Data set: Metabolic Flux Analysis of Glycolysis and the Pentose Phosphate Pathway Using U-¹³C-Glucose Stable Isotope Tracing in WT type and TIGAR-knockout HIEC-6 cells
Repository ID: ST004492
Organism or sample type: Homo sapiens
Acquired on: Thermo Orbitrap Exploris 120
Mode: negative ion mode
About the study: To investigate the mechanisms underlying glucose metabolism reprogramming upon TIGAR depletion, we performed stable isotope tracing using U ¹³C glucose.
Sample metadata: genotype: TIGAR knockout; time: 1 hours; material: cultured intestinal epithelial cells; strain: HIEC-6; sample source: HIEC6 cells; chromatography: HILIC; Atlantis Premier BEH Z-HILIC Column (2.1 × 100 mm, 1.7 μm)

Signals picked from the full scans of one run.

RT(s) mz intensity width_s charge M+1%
162 584.069 1.8e5 3 - -
162 158.939 1.7e6 2 - -
162 325.004 9.4e5 5 - -
162 282.993 3.1e5 5 - -
162 264.982 2.9e5 5 - -
162 496.036 2.6e5 4 1 28
162 401.080 2.5e5 3 1 12
162 298.130 2.3e5 5 - -
162 258.949 2.2e5 5 - -
162 174.077 2.1e5 2 - -
163 388.991 2.7e5 4 - -
163 141.017 1.7e6 1 - -
163 306.033 2.1e5 5 - -
163 158.939 1.9e6 2 - -
163 191.984 4.9e5 2 - -
163 300.959 4.0e5 6 - -
163 238.913 3.2e5 10 - -
164 168.989 3.7e5 6 - -
164 88.040 2.1e5 2 - -
164 191.984 5.0e5 2 - -
164 114.949 2.8e5 15 - -
165 158.939 1.4e6 2 1 4
165 168.836 5.6e5 2 - -
165 174.829 2.0e5 11 - -
166 92.034 8.0e5 1 - -
166 89.024 1.5e6 1 - -
166 146.966 4.7e5 7 - -
167 88.040 1.9e6 2 1 3
167 318.029 1.6e6 3 1 6
167 80.917 4.7e5 1 - -
167 171.947 3.6e5 1 - -
167 186.045 1.9e5 2 - -
167 78.919 8.1e5 1 - -
167 178.844 3.9e5 1 - -
167 146.082 3.1e5 2 - -
167 130.051 2.8e5 5 - -
168 194.906 1.2e6 4 - -
168 204.048 1.2e6 2 - -
168 192.066 6.4e5 1 - -
168 174.957 4.1e5 7 - -
168 180.842 6.2e5 2 - -
168 100.934 3.3e5 6 - -
168 218.778 2.2e5 4 - -
168 163.896 2.0e5 2 - -
168 189.056 1.7e6 2 1 3
168 80.917 1.3e6 3 - -
168 88.040 1.2e6 2 - -
168 205.963 4.8e5 10 1 8
168 207.975 3.3e5 9 - -
169 201.038 6.5e5 5 - -
169 214.783 5.6e5 3 1 10
169 212.786 3.6e5 4 - -
169 258.733 3.4e5 2 - -
169 171.028 3.1e5 9 - -
169 241.994 2.7e5 4 - -
169 165.894 2.5e5 3 - -
169 78.919 1.3e6 2 - -
169 186.046 1.1e6 2 1 6
169 158.939 9.0e5 1 - -
169 207.058 7.6e5 5 - -
169 260.731 3.7e5 2 - -
169 237.986 3.3e5 4 - -
169 174.038 3.3e5 9 - -
169 262.728 2.3e5 2 - -
169 90.019 2.2e5 4 - -
169 115.021 2.2e5 4 - -
169 118.031 2.1e5 4 - -
169 249.988 2.0e5 3 - -
169 238.984 4.7e5 4 - -
169 168.989 3.7e5 13 - -
169 246.978 3.1e5 3 - -
169 74.024 1.9e5 9 - -
170 91.031 5.5e5 3 - -
170 174.002 2.9e5 7 - -
170 203.087 3.6e5 8 - -
170 173.963 1.9e5 4 - -
171 208.973 4.6e5 9 - -
171 204.965 3.3e5 8 - -
171 177.012 2.8e5 7 - -
171 160.936 3.4e5 1 - -
172 194.906 1.0e6 2 - -
172 179.056 3.8e5 2 - -
172 141.017 1.5e6 1 - -
172 168.836 4.2e5 3 - -
174 73.029 3.4e5 2 - -
174 103.040 3.1e5 3 - -
174 117.929 4.2e5 5 - -
174 159.939 3.1e5 4 - -
174 191.984 5.0e5 1 - -
174 136.892 2.9e5 1 - -
175 215.033 7.7e5 5 1 9
175 221.053 3.3e5 5 - -
175 278.981 2.2e5 6 - -
175 185.076 2.0e5 3 - -
175 179.056 5.4e5 3 - -
175 71.014 2.6e5 6 - -
176 179.056 4.6e5 2 - -
176 85.004 3.8e5 15 - -
176 146.966 2.9e5 3 - -
176 191.984 5.2e5 2 - -
